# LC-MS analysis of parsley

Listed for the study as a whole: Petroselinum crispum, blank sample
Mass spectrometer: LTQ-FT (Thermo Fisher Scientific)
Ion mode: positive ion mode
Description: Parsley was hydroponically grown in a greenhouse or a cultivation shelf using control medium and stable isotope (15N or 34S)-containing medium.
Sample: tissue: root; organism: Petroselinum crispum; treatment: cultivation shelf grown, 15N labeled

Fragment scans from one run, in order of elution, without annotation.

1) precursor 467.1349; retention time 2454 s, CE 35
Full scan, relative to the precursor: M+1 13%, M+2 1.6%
247.193 3
381.194 41
387.264 9
404.329 6
405.226 100
423.123 1
449.145 29

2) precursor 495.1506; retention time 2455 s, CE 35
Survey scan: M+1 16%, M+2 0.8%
155.095 13
189.115 12
195.049 7
229.106 11
247.265 9
282.338 8
347.160 44
362.947 11
371.219 8
393.134 12
401.367 8
413.198 8
414.272 30
419.121 13
435.497 8
449.169 12
477.440 100
486.347 13
487.788 8

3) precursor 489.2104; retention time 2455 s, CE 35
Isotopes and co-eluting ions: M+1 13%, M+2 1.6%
210.991 2
277.332 1
285.232 2
314.198 1
317.191 1
327.201 100
333.254 1
336.212 3
341.330 2
359.208 10
380.830 1
403.117 1
424.277 3
442.186 2
443.464 1
445.322 3
452.503 6
453.453 2
458.848 3
467.176 1
470.456 11
471.354 29

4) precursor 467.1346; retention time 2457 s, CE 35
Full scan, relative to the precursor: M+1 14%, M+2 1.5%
247.158 3
381.265 35
387.317 11
405.210 100
423.193 2
449.209 29

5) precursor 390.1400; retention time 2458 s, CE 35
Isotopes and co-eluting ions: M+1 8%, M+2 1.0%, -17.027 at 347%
191.186 3
197.065 7
290.114 3
312.133 4
313.163 12
315.976 8
325.044 7
344.085 7
345.208 4
354.107 4
372.686 100
381.199 10

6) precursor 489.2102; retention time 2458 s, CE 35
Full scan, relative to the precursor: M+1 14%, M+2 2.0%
277.046 1
309.192 2
323.290 1
327.203 100
329.988 3
333.402 4
335.034 2
341.168 3
359.119 10
365.282 2
387.346 1
393.297 2
413.305 2
426.447 2
428.358 2
429.309 1
445.371 3
452.981 3
457.157 2
459.356 2
470.465 17
471.331 29

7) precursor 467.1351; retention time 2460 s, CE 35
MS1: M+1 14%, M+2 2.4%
247.153 3
381.179 32
387.260 12
405.208 100
423.188 1
449.202 25

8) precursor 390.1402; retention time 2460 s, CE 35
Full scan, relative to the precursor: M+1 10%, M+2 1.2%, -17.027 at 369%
179.082 3
223.116 10
227.219 8
235.210 2
309.188 4
319.848 3
324.062 3
327.292 9
354.948 14
372.827 100

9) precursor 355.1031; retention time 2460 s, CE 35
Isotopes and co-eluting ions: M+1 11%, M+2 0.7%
104.848 4
122.975 4
140.979 2
169.016 2
179.039 52
187.062 3
197.012 19
201.058 5
215.123 3
221.133 17
263.013 8
309.166 1
311.169 1
313.335 2
319.212 12
323.083 2
337.102 100
346.360 2

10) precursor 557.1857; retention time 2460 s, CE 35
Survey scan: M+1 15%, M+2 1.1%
233.058 1
395.184 100
539.190 1

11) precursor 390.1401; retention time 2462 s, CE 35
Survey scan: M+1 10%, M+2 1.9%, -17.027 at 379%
129.162 2
187.195 3
194.100 2
197.117 9
309.069 2
313.085 3
317.931 2
325.706 4
330.711 3
334.070 3
345.199 2
354.719 5
355.354 8
360.116 3
371.387 17
372.794 100
380.836 3
381.906 4

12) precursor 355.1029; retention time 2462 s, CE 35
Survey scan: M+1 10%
104.973 10
122.942 3
140.945 2
159.055 2
169.079 2
179.054 62
187.041 3
197.022 19
201.030 7
207.069 2
215.107 6
221.103 23
247.216 2
263.211 9
274.142 1
309.133 5
313.307 1
319.206 17
323.285 2
337.165 100

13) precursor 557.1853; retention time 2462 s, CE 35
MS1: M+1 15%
233.075 1
395.201 100
539.306 1

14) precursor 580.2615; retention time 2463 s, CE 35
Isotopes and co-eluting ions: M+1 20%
170.015 13
179.003 10
208.092 1
211.087 100
300.351 1
417.398 7
418.287 7
434.966 1
447.343 2
449.157 16
450.215 5
485.853 2
503.429 1
561.250 6
562.183 2
565.577 1

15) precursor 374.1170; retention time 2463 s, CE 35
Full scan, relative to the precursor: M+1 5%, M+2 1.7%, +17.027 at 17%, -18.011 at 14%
179.183 86
188.990 36
196.807 27
197.845 38
205.213 23
272.923 29
274.239 25
279.175 22
292.962 100
297.943 29
299.140 31
308.137 80
308.984 31
311.357 23
328.138 25
329.026 60
330.057 33
339.122 23
342.872 40
353.703 34
356.350 97
364.806 23

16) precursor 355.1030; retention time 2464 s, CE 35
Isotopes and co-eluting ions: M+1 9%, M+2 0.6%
104.909 7
122.973 5
140.935 3
169.025 3
179.079 63
184.947 1
187.064 3
197.001 29
201.011 5
207.089 2
215.056 8
221.031 18
239.121 2
263.109 9
294.999 1
309.076 2
319.196 18
325.182 1
326.385 3
336.120 1
337.139 100
345.659 2

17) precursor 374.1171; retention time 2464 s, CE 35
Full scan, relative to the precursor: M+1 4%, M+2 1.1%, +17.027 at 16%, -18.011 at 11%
132.973 6
180.093 18
198.135 5
199.020 5
201.149 11
257.930 11
275.755 7
300.194 6
301.077 6
308.261 17
312.703 5
315.699 5
328.311 6
329.247 32
333.813 7
338.106 27
344.196 12
347.021 9
352.072 10
355.956 100
360.089 6
367.653 9

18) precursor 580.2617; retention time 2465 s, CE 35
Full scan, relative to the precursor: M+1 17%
170.026 12
179.123 7
208.148 2
211.011 100
270.948 1
301.285 2
372.988 2
417.199 14
418.218 10
443.784 1
447.267 4
448.263 4
449.309 19
450.263 4
505.979 2
515.299 2
543.540 1
544.345 1
561.135 7
562.368 3
570.575 2
571.283 1

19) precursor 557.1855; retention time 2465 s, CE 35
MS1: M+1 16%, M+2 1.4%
233.116 1
327.201 1
379.216 1
395.211 100

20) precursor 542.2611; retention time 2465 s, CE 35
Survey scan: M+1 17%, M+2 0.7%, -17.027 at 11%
229.997 3
284.762 3
295.204 11
327.249 76
335.081 6
341.142 3
344.420 21
345.046 100
362.173 26
362.873 81
365.127 3
379.297 39
380.208 10
405.112 12
406.145 2
411.285 9
476.807 8
487.353 3
510.341 2
523.907 20
524.763 12
532.555 3

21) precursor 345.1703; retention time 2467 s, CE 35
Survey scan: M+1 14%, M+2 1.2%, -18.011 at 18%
137.040 2
223.164 1
281.133 2
295.142 4
299.206 6
301.175 2
309.195 4
327.106 100
336.088 24
336.757 3

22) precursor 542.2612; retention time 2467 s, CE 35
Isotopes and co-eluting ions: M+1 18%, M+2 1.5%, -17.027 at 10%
263.281 4
295.203 9
327.217 81
335.337 5
343.107 3
345.060 100
362.029 18
362.818 76
379.196 31
380.299 5
387.196 3
405.139 7
441.175 4
461.001 6
477.323 6
497.339 7
507.134 4
510.856 4
523.357 12
524.461 27
525.590 3
533.327 8

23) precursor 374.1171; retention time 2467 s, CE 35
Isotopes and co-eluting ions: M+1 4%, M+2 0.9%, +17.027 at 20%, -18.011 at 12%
179.967 5
196.968 12
272.123 7
284.068 13
293.283 36
296.962 6
308.122 13
311.131 19
315.287 5
338.303 11
350.865 4
356.272 100
359.375 13

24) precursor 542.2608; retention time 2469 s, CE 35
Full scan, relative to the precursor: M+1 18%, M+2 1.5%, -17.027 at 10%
295.220 4
327.240 72
335.201 3
344.945 100
361.263 6
362.809 80
379.138 28
380.397 10
387.075 3
404.974 6
410.436 3
411.205 5
459.165 2
477.372 4
479.364 3
488.225 3
505.103 3
514.995 4
523.416 14
524.407 18
525.164 7
532.151 3

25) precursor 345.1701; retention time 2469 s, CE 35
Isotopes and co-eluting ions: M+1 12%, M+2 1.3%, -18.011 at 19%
136.996 3
189.047 1
213.066 1
241.114 1
257.041 1
295.179 7
299.160 4
309.205 2
327.131 100
336.214 26

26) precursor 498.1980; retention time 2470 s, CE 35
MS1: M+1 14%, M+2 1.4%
154.960 37
249.308 18
301.029 100
309.065 19
319.122 26
334.974 40
376.131 15
387.248 19
394.698 10
432.388 10
436.494 19
452.268 15
460.201 19
479.473 9
480.446 13
489.038 13

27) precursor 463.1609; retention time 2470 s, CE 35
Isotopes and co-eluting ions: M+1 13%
146.915 51
155.050 57
185.196 11
233.968 17
237.052 10
257.244 9
283.100 25
301.181 100
315.064 16
333.346 46
365.368 7
367.211 9
373.079 21
393.058 10
401.438 10
419.305 62
421.370 10
427.442 47
433.303 9
444.331 41
445.251 76
455.226 13

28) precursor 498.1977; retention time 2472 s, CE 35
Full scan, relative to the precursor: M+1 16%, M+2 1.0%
155.149 12
184.919 4
296.077 9
300.998 100
312.090 11
318.280 9
319.080 26
361.657 7
393.805 8
398.217 5
413.326 7
423.096 8
424.428 25
433.332 14
462.250 19
463.182 15
480.299 65

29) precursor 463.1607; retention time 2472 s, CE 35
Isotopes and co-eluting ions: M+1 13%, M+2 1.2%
146.924 62
155.055 78
187.177 10
219.065 7
233.242 12
255.307 14
269.118 8
285.160 19
287.260 15
301.198 100
335.104 7
387.475 10
398.086 33
399.024 10
401.127 32
409.227 8
419.322 30
427.426 10
445.267 67
454.442 13

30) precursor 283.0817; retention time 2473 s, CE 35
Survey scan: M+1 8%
150.989 1
177.019 1
195.090 18
219.154 1
236.995 100
247.067 6
265.057 22
